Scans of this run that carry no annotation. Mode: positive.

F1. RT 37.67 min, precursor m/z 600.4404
# abundant, 20-100%
175.1329, 233.1745
# less abundant, 5-20%
176.1362, 270.2797, 285.0085, 291.2160, 299.0613, 313.2731, 320.2555, 355.0702

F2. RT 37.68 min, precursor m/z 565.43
# abundant, 20-100%
283.2626, 284.2661, 309.2785
# less abundant, 5-20%
247.2419, 265.2527, 282.2791, 310.2821
# low abundance, 0-5%
133.0861, 135.1168, 149.1325

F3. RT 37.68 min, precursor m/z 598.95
# abundant, 20-100%
157.1224, 175.1330, 233.1746, 299.0610
# less abundant, 5-20%
133.0862, 176.1366, 227.2008, 270.2791, 283.2626, 291.2162

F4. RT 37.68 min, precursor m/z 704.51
# abundant, 20-100%
169.0260, 175.1331, 239.2368, 285.0095, 299.0617, 313.2735, 355.0694, 373.2529, 376.2814, 573.4680

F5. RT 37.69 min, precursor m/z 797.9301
# abundant, 20-100%
175.1330, 233.1748, 299.0615, 355.0693, 401.2887, 445.3142
# less abundant, 5-20%
285.0092, 313.2728, 323.0865, 469.1649

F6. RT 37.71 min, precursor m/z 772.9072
# abundant, 20-100%
175.1330, 233.1747, 285.0094, 299.0616, 313.2734, 355.0698
# less abundant, 5-20%
169.0262, 239.2367, 307.2631, 329.1771

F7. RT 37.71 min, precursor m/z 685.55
# abundant, 20-100%
353.2660, 354.2693
# less abundant, 5-20%
283.2632, 313.2733, 402.2163
# low abundance, 0-5%
157.0668, 310.1603, 355.2726, 373.2498, 413.3070

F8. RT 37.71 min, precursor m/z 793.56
# abundant, 20-100%
169.0260, 175.1331, 231.0625, 233.1745, 299.0626, 313.2742
# less abundant, 5-20%
177.1121, 213.0520, 275.0885, 355.0703

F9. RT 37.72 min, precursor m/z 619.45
# abundant, 20-100%
175.1330, 233.1747, 299.0617, 355.0695, 357.2610
# less abundant, 5-20%
285.0089, 300.0623, 307.2630, 313.2735, 318.9208

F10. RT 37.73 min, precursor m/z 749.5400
# abundant, 20-100%
169.0263, 175.1331, 177.1127, 187.0369, 213.0522, 229.2160, 231.0624, 257.0786, 299.0621, 313.2732

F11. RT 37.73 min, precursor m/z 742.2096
# abundant, 20-100%
171.1380, 227.2006, 228.2039
# less abundant, 5-20%
172.1413, 199.1694
# low abundance, 0-5%
175.1330, 200.1729, 229.2068, 299.0610, 413.2664

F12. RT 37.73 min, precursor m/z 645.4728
# abundant, 20-100%
175.1333, 299.0619, 313.2737, 314.2769, 355.0699
# less abundant, 5-20%
149.0235, 239.2369, 285.0093, 300.0622, 307.2634

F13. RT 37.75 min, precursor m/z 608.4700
# abundant, 20-100%
309.2787, 310.2820
# less abundant, 5-20%
175.1330, 233.1746, 283.2632
# low abundance, 0-5%
133.0861, 157.1224, 174.9921, 299.0621, 353.2664

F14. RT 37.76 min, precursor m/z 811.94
# abundant, 20-100%
171.1380, 175.1330, 227.2005
# less abundant, 5-20%
172.1413, 199.1697, 228.2039, 233.1748, 792.6554
# low abundance, 0-5%
299.0609, 313.2737

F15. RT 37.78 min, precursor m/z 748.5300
# abundant, 20-100%
169.0260, 175.1333, 177.1122, 187.0369, 229.2159, 231.0632, 275.0887, 299.0630, 313.2742, 746.5095

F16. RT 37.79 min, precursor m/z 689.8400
# abundant, 20-100%
239.2368, 310.1584, 313.2735, 314.2769, 329.1780, 402.2170, 403.2153, 405.2145
# less abundant, 5-20%
328.1797, 407.2103

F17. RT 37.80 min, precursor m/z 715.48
# abundant, 20-100%
227.2007, 240.0805, 308.1431, 310.1586, 311.1642, 313.2735, 314.2767, 329.1770, 330.1801, 347.1877

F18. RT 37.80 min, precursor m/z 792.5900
# abundant, 20-100%
169.0262, 175.1330, 177.1122, 213.0524, 231.0633, 233.1745, 257.0783, 275.0884, 299.0619, 313.2744

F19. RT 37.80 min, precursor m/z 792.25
# abundant, 20-100%
169.0261, 175.1327, 177.1124, 213.0526, 231.0629, 233.1744, 257.0785, 299.0613, 313.2729, 371.2178

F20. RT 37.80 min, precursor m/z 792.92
# abundant, 20-100%
169.0262, 175.1330, 177.1125, 185.1906, 213.0522, 231.0630, 233.1750, 313.2735, 355.0714, 371.2182

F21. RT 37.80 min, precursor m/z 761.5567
# abundant, 20-100%
175.1330, 227.2006, 299.0617, 310.1690, 313.2737, 328.1804, 329.1787, 346.1914, 347.1898, 355.0695

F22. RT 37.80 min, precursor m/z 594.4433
# abundant, 20-100%
175.1330, 233.1748, 283.2631, 285.0096, 299.0615, 309.2789, 310.2822, 355.0697
# less abundant, 5-20%
227.2005, 313.2742

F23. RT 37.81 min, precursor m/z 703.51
# abundant, 20-100%
169.0261, 175.1333, 231.0629, 239.2369, 285.0092, 299.0617, 313.2737, 355.0696, 373.2531, 573.4668

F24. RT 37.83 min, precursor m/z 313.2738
# abundant, 20-100%
57.0344, 57.0708, 71.0863, 81.0706, 83.0862, 85.1018, 95.0861, 109.1016
# less abundant, 5-20%
67.0550, 69.0707

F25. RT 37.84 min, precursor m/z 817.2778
# abundant, 20-100%
175.1330, 233.1746, 485.3451, 486.3478
# less abundant, 5-20%
169.0261, 256.2637, 299.0614, 313.2736, 355.0702, 487.3506

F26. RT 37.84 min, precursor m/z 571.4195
# abundant, 20-100%
169.0262, 175.1330, 177.0547, 227.2007, 231.0628, 233.1747, 299.0616, 313.2737, 419.1177, 569.4002

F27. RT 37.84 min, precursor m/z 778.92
# abundant, 20-100%
175.1330, 208.9730, 211.9700, 233.1744, 285.0094, 299.0618, 313.2735, 329.1777, 355.0695, 359.0280

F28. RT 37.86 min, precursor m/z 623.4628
# abundant, 20-100%
175.1330, 233.1747, 283.2625, 299.0616, 621.4114
# less abundant, 5-20%
285.0094, 309.2785, 325.2722, 355.0691, 357.2606

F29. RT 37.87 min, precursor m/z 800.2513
# abundant, 20-100%
175.1330, 233.1747, 355.0699, 471.3289
# less abundant, 5-20%
285.0091, 299.0602, 313.2739, 445.3133, 470.4107, 798.5107

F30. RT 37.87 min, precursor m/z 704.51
# abundant, 20-100%
169.0260, 175.1330, 231.0626, 239.2374, 285.0096, 299.0616, 313.2733, 355.0697, 373.2527, 376.2813

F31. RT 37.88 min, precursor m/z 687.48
# abundant, 20-100%
310.1586, 313.2733, 329.1773, 354.2692, 402.2164, 403.2157
# less abundant, 5-20%
238.0239, 239.2369, 314.2769, 405.2139

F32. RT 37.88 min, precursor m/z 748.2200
# abundant, 20-100%
169.0260, 175.1329, 231.0629, 251.1588, 275.0888, 285.0093, 299.0609, 355.0688, 745.5083, 746.5113

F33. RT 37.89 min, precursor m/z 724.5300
# abundant, 20-100%
171.1380, 227.2005
# less abundant, 5-20%
172.1412, 199.1692, 228.2039
# low abundance, 0-5%
299.0605

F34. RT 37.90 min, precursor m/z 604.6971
# abundant, 20-100%
175.1330, 233.1748, 256.2635
# less abundant, 5-20%
176.1362, 257.2677, 299.0613, 313.2742
# low abundance, 0-5%
234.1784, 251.1854, 291.2150

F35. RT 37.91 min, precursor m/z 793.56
# abundant, 20-100%
169.0260, 175.1328, 177.1121, 213.0524, 231.0630, 233.1743, 257.0776, 299.0611, 313.2738, 355.0688

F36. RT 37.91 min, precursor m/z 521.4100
# abundant, 20-100%
283.2630, 284.2664, 309.2787, 313.2736, 402.2171
# less abundant, 5-20%
238.0242, 310.2819, 328.1805, 329.1775, 403.2157

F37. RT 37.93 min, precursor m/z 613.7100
# abundant, 20-100%
135.1170, 149.1326, 247.2420, 265.2525, 282.2790, 283.2829, 313.2737
# less abundant, 5-20%
163.1481, 175.1330, 248.2452

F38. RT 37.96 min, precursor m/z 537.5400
# abundant, 20-100%
256.2634, 283.2629
# less abundant, 5-20%
257.2668, 284.2663
# low abundance, 0-5%
247.2419, 282.2792, 299.0617

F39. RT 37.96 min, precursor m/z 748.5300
# abundant, 20-100%
169.0261, 175.1331, 177.1122, 231.0632, 251.1590, 275.0894, 285.0093, 299.0612, 355.0691, 746.5179

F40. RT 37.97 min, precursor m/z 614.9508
# abundant, 20-100%
175.1330, 247.2421, 248.2455, 265.2525, 282.2790, 283.2823
# less abundant, 5-20%
233.1747, 266.2560, 313.2734, 613.4281

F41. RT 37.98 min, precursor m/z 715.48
# abundant, 20-100%
227.2006, 240.0808, 308.1433, 310.1588, 311.1644, 313.2734, 314.2766, 329.1770, 330.1801, 347.1878

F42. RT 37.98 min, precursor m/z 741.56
# abundant, 20-100%
171.1380, 227.2005
# less abundant, 5-20%
172.1412, 199.1693, 228.2040
# low abundance, 0-5%
299.0620, 309.2783, 413.2652

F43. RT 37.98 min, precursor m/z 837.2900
# abundant, 20-100%
175.1330, 177.1124, 213.0528, 233.1749, 257.0784, 275.0896, 299.0612, 313.2730, 355.0707, 459.2709

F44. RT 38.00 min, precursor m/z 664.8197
# abundant, 20-100%
239.2369, 309.2788, 313.2735, 314.2769, 354.2090, 357.2611, 402.2177, 405.2144, 592.4389
# less abundant, 5-20%
328.1805

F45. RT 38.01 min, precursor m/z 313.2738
# abundant, 20-100%
57.0344, 57.0708, 69.0707, 71.0863, 81.0704, 83.0861, 85.1018, 95.0862, 109.1017, 313.2734

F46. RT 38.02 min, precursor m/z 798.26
# abundant, 20-100%
175.1330, 233.1748, 285.0096, 299.0617, 323.0865, 355.0701, 357.2613, 401.2874, 445.3136, 470.4110

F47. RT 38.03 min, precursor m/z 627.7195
# abundant, 20-100%
175.1330, 227.2006, 247.2421, 265.2523, 282.2790, 313.2735
# less abundant, 5-20%
233.1748, 239.2367, 283.2598, 299.0613

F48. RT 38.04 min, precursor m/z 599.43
# abundant, 20-100%
157.1226, 175.1330, 233.1745, 270.2793, 320.2556
# less abundant, 5-20%
125.0003, 133.0861, 169.0264, 284.2656, 299.0625

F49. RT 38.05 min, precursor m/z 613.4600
# abundant, 20-100%
135.1169, 149.1325, 247.2420, 265.2524, 282.2789, 283.2820, 313.2734
# less abundant, 5-20%
163.1481, 248.2452, 266.2556

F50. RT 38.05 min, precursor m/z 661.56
# abundant, 20-100%
239.2367, 313.2733, 314.2766
# less abundant, 5-20%
257.2473
# low abundance, 0-5%
137.1325, 151.1481, 221.2263, 240.2402, 328.1798, 402.2160

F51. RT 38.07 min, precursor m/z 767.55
# abundant, 20-100%
171.1379, 199.1693, 227.2005
# less abundant, 5-20%
172.1412, 175.1329, 228.2038, 748.6295
# low abundance, 0-5%
200.1727, 299.0607, 485.3458

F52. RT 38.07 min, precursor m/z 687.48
# abundant, 20-100%
310.1589, 313.2735, 329.1772, 402.2166, 403.2156, 405.2145
# less abundant, 5-20%
238.0243, 239.2369, 314.2773, 354.2692

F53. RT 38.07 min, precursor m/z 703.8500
# abundant, 20-100%
169.0261, 187.0368, 213.0522, 231.0633, 285.0084, 299.0611, 313.2730, 327.1924, 355.0698, 373.2526

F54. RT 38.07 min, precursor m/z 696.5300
# abundant, 20-100%
199.1693
# less abundant, 5-20%
171.1380, 175.1330, 200.1725, 227.2004, 299.0614, 309.2785, 581.2432
# low abundance, 0-5%
285.0093, 355.0696

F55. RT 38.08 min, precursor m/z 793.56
# abundant, 20-100%
169.0262, 175.1329, 177.1124, 213.0518, 275.0886, 299.0602, 313.2742, 355.0693, 363.9399, 415.2474

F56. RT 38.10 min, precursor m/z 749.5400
# abundant, 20-100%
169.0258, 175.1330, 177.1122, 213.0518, 231.0628, 285.0094, 299.0603, 313.2737, 355.0688, 470.4102

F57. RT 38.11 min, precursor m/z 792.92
# abundant, 20-100%
169.0259, 175.1330, 177.1122, 213.0522, 231.0625, 233.1745, 275.0889, 299.0611, 313.2732, 415.2439

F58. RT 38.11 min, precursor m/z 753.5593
# abundant, 20-100%
175.1330, 233.1745, 299.0611, 313.2732, 363.1720, 401.2869, 470.4103, 516.2855, 517.2838, 519.2834

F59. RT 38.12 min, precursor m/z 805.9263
# abundant, 20-100%
175.1330, 233.1749, 307.1091, 313.2733, 363.1717, 364.1743
# less abundant, 5-20%
251.0463, 285.0092, 299.0614, 355.0699

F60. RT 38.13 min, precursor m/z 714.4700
# abundant, 20-100%
240.0805, 308.1416, 310.1588, 311.1646, 313.2734, 314.2769, 329.1770, 330.1795, 347.1875
# less abundant, 5-20%
226.0653

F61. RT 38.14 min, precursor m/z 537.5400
# abundant, 20-100%
256.2632, 283.2628
# less abundant, 5-20%
257.2668, 284.2662, 299.0615
# low abundance, 0-5%
133.0861, 247.2424, 282.2789, 285.0090, 363.1719

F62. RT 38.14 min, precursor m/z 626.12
# abundant, 20-100%
157.1224, 175.1330, 227.2005, 233.1747, 283.2628
# less abundant, 5-20%
133.0860, 149.0234, 284.2663, 291.2164, 299.0615

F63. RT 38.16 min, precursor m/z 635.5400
# abundant, 20-100%
175.1330, 304.2608, 353.2659, 354.2674, 502.4251, 503.4286, 525.1808, 581.2418
# less abundant, 5-20%
157.1225, 233.1744

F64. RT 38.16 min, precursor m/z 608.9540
# abundant, 20-100%
309.2786, 310.2818
# less abundant, 5-20%
174.9922, 175.1330, 227.2005, 233.1746, 283.2623, 285.0095, 299.0612, 355.0699

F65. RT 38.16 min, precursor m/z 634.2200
# abundant, 20-100%
304.2610, 353.2661, 354.2679, 502.4254
# less abundant, 5-20%
157.1224, 175.1330, 233.1747, 305.2647, 309.2787, 503.4287

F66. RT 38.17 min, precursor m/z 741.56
# abundant, 20-100%
171.1380, 227.2004
# less abundant, 5-20%
172.1413, 199.1693, 228.2038
# low abundance, 0-5%
175.1329, 299.0617, 309.2779, 413.2661

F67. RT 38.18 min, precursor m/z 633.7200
# abundant, 20-100%
175.1331, 304.2609, 353.2659, 502.4257
# less abundant, 5-20%
157.1225, 233.1747, 305.2646, 354.2680
# low abundance, 0-5%
133.0861, 309.2787

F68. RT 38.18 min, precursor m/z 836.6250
# abundant, 20-100%
175.1329, 233.1746, 299.0612, 313.2732, 371.2648
# less abundant, 5-20%
223.1541, 291.2162, 355.0691, 373.2535, 485.3440

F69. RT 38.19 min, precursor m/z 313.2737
# abundant, 20-100%
57.0343, 57.0708, 71.0863, 81.0706, 83.0861, 85.1018, 95.0861, 109.1017
# less abundant, 5-20%
69.0707, 313.2725

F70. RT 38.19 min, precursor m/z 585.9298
# abundant, 20-100%
227.2005, 256.2633, 304.2609
# less abundant, 5-20%
175.1330, 228.2038, 233.1749, 257.2668, 261.2209, 305.2648, 313.2735

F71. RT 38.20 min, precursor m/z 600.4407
# abundant, 20-100%
175.1329, 233.1747, 270.2790, 320.2555
# less abundant, 5-20%
169.0262, 176.1360, 187.0361, 285.0093, 299.0613, 313.2727

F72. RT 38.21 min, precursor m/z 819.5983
# abundant, 20-100%
175.1330, 231.1427, 233.1749, 299.0611, 350.2575, 350.7589, 355.0690, 363.1718
# less abundant, 5-20%
313.2734, 387.2429

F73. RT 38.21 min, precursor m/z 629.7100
# abundant, 20-100%
175.1329, 227.2004, 247.2419, 265.2523, 282.2789, 283.2826, 313.2733
# less abundant, 5-20%
233.1747, 239.2368, 314.2769

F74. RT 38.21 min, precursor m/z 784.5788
# abundant, 20-100%
171.1379, 227.2005, 228.2038
# less abundant, 5-20%
172.1413
# low abundance, 0-5%
175.1327, 199.1696

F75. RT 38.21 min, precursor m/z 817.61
# abundant, 20-100%
175.1330, 485.3448, 486.3478
# less abundant, 5-20%
233.1745, 285.0097, 299.0611, 313.2737, 355.0694, 487.3503
# low abundance, 0-5%
307.2627

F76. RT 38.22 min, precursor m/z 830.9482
# abundant, 20-100%
175.1329, 227.2005, 233.1747, 241.0215, 282.2789, 313.2734, 329.1775, 387.2024, 402.2166, 405.2141

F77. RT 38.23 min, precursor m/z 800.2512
# abundant, 20-100%
175.1329, 233.1745, 285.0091, 299.0617, 313.2734, 355.0695, 470.4108, 471.3282, 471.4063, 472.3310

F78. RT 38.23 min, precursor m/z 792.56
# abundant, 20-100%
169.0262, 175.1332, 177.1122, 233.1739, 275.0886, 299.0603, 313.2738, 363.9393, 415.2438, 790.5361

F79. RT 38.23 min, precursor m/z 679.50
# abundant, 20-100%
239.2367, 313.2734, 314.2766
# less abundant, 5-20%
171.1379, 227.2004, 240.2400, 257.2472
# low abundance, 0-5%
199.1691, 221.2264, 315.2794

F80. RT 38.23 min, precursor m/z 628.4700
# abundant, 20-100%
175.1328, 227.2003, 247.2418, 265.2523, 282.2787, 313.2732
# less abundant, 5-20%
135.1168, 233.1742, 239.2365, 283.2849

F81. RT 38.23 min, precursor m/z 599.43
# abundant, 20-100%
133.0858, 157.1223, 175.1328, 233.1746, 270.2789, 320.2549
# less abundant, 5-20%
227.2009, 283.2622, 299.0611, 313.2724

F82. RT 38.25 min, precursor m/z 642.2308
# abundant, 20-100%
313.2734
# less abundant, 5-20%
233.1746, 257.2473, 283.2624, 299.0613, 314.2767
# low abundance, 0-5%
227.2009, 239.2369, 282.2788, 355.0695

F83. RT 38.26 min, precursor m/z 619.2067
# abundant, 20-100%
175.1328, 233.1744
# less abundant, 5-20%
176.1361, 291.2162, 299.0612, 313.2339, 313.2731, 393.1966
# low abundance, 0-5%
173.1173, 355.0717

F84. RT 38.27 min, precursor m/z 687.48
# abundant, 20-100%
238.0240, 310.1587, 313.2735, 329.1777, 402.2165, 403.2163, 405.2135
# less abundant, 5-20%
239.2365, 314.2769, 354.2691

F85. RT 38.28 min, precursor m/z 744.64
# abundant, 20-100%
171.1380, 172.1414, 227.2005, 228.2040, 251.1586, 285.0093, 299.0614, 355.0696, 413.2661, 416.2968

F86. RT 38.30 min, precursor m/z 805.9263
# abundant, 20-100%
175.1329, 233.1745, 307.1091, 313.2733, 363.1717, 364.1748
# less abundant, 5-20%
227.2005, 282.2787, 299.0617, 355.0693

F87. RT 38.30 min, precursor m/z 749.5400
# abundant, 20-100%
169.0261, 175.1329, 177.1121, 231.0625, 275.0898, 285.0098, 299.0607, 355.0695, 371.2188, 470.4105

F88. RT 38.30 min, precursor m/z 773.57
# abundant, 20-100%
175.1329, 299.0613, 313.2734
# less abundant, 5-20%
233.1742, 239.2366, 285.0091, 307.2633, 314.2761, 355.0698, 427.3571

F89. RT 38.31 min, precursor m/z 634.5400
# abundant, 20-100%
304.2604, 353.2658, 354.2677
# less abundant, 5-20%
157.1222, 175.1332, 233.1747, 305.2630, 309.2783, 502.4244
# low abundance, 0-5%
503.4262

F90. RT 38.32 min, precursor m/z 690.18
# abundant, 20-100%
313.2733, 314.2764, 329.1775, 402.2167, 403.2155, 405.2143
# less abundant, 5-20%
239.2368, 241.0214, 310.1591, 407.2101

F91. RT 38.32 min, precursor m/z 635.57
# abundant, 20-100%
175.1330, 304.2611, 353.2658, 354.2680
# less abundant, 5-20%
157.1221, 233.1744, 305.2632, 502.4253, 525.1813, 581.2423

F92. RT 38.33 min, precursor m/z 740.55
# abundant, 20-100%
171.1380, 199.1693, 227.2005
# less abundant, 5-20%
172.1413, 228.2037
# low abundance, 0-5%
200.1725, 299.0614

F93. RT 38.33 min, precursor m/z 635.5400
# abundant, 20-100%
175.1331, 304.2607, 353.2656, 354.2679, 525.1797
# less abundant, 5-20%
157.1224, 305.2641, 337.0222, 502.4255, 581.2420

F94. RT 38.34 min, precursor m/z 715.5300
# abundant, 20-100%
227.2003, 254.0966, 308.1423, 310.1585, 311.1638, 313.2733, 314.2766, 329.1766, 330.1802, 347.1873

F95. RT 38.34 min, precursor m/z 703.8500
# abundant, 20-100%
169.0260, 175.1330, 231.0627, 285.0095, 299.0615, 313.2734, 355.0696, 359.0280, 373.2524, 701.4803

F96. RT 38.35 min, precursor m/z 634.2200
# abundant, 20-100%
175.1329, 304.2606, 353.2657, 354.2672
# less abundant, 5-20%
157.1223, 233.1748, 305.2640, 502.4253
# low abundance, 0-5%
299.0618, 309.2770

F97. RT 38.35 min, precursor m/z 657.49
# abundant, 20-100%
175.1328, 227.2003, 231.1424, 233.1747, 299.0605, 313.2735, 350.2572, 350.7591, 387.2409, 582.2462

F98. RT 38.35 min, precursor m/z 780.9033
# abundant, 20-100%
175.1329, 211.9700, 233.1746, 285.0092, 299.0613, 307.2632, 313.2733, 355.0697, 356.0701, 359.0278

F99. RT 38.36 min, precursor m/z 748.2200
# abundant, 20-100%
169.0260, 175.1328, 177.1120, 231.0625, 251.1581, 275.0882, 313.2727, 355.0686, 416.2975, 746.5085

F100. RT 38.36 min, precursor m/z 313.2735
# abundant, 20-100%
57.0344, 57.0708, 69.0707, 71.0863, 81.0705, 83.0863, 85.1018, 95.0861, 109.1015
# less abundant, 5-20%
313.2739

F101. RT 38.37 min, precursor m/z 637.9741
# abundant, 20-100%
233.1745, 291.2160, 337.0236, 353.2658, 354.2672, 393.0854, 525.1798, 526.1840, 581.2427, 582.2450

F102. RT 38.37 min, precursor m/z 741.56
# abundant, 20-100%
171.1379, 199.1693, 227.2005
# less abundant, 5-20%
172.1412, 228.2038
# low abundance, 0-5%
200.1726, 413.2658

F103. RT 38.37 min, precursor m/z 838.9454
# abundant, 20-100%
175.1330, 233.1742, 285.0096, 299.0614, 313.2733, 355.0696, 411.3613, 485.3454
# less abundant, 5-20%
371.2644, 393.3505

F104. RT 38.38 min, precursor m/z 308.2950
# abundant, 20-100%
57.0707, 69.0706, 72.0451, 73.0655, 81.0705, 83.0861, 95.0861, 97.1017, 109.1016, 149.0233

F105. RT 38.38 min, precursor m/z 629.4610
# abundant, 20-100%
175.1329, 227.2004, 247.2419, 265.2524, 282.2789, 283.2826, 313.2733
# less abundant, 5-20%
233.1745, 239.2368, 355.0695

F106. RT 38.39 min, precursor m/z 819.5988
# abundant, 20-100%
175.1330, 231.1427, 299.0614, 313.2730, 350.2576, 350.7588, 487.3509
# less abundant, 5-20%
355.0691, 387.2418, 486.3485

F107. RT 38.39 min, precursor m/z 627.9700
# abundant, 20-100%
157.1223, 175.1329, 227.2004, 247.2418, 265.2522, 282.2789, 285.0093, 299.0611, 313.2735, 355.0693

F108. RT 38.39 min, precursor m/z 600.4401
# abundant, 20-100%
175.1329, 233.1743, 270.2789, 320.2556
# less abundant, 5-20%
271.2819, 285.0095, 299.0608, 313.2729, 321.2597, 355.0693

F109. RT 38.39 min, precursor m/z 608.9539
# abundant, 20-100%
171.1379, 174.9922, 175.1329, 227.2004, 233.1744, 285.0091, 299.0614, 309.2785, 310.2819, 355.0695

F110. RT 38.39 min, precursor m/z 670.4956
# abundant, 20-100%
149.0233, 227.2004, 283.2626, 299.0616
# less abundant, 5-20%
175.1329, 233.1743, 285.0092, 313.2733, 355.0692, 371.2642

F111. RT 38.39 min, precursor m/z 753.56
# abundant, 20-100%
175.1329, 299.0620, 313.2732, 357.2609, 401.2872, 516.2852, 517.2838, 518.2866, 519.2823
# less abundant, 5-20%
470.4101

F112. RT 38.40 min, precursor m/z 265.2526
# abundant, 20-100%
57.0707, 67.0549, 69.0706, 81.0705, 83.0861, 95.0860, 97.1017, 109.1015, 121.1013, 135.1169

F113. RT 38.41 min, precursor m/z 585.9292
# abundant, 20-100%
175.1327, 227.2003, 256.2632, 261.2209, 304.2605
# less abundant, 5-20%
228.2038, 233.1741, 257.2669, 305.2639, 313.2737

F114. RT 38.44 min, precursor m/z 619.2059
# abundant, 20-100%
175.1329, 233.1745
# less abundant, 5-20%
285.0098, 291.2158, 299.0623, 309.2268, 313.2342, 318.9196, 355.0685, 393.2000

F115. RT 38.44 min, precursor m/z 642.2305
# abundant, 20-100%
233.1746, 313.2733
# less abundant, 5-20%
227.2000, 261.2211, 282.2789, 285.0093, 291.2160, 299.0610, 314.2765, 355.0687

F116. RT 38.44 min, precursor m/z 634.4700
# abundant, 20-100%
304.2607, 353.2659, 354.2678
# less abundant, 5-20%
157.1223, 175.1330, 233.1741, 305.2650, 309.2775
# low abundance, 0-5%
133.0862, 502.4240

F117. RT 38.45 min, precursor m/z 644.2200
# abundant, 20-100%
157.1223, 175.1330, 233.1745, 313.2735, 314.2761
# less abundant, 5-20%
133.0861, 261.2205, 285.0098, 299.0620, 355.0711

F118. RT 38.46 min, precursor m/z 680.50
# abundant, 20-100%
239.2367, 313.2733, 314.2765
# less abundant, 5-20%
171.1379, 227.2004, 240.2400, 257.2473
# low abundance, 0-5%
221.2263, 228.2039, 315.2792

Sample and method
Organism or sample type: Theonella swinhoei
Instrument: Q Exactive
Preparation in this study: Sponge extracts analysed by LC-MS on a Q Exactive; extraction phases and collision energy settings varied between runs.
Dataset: Theonella swinhoei (white chemotype)
Repository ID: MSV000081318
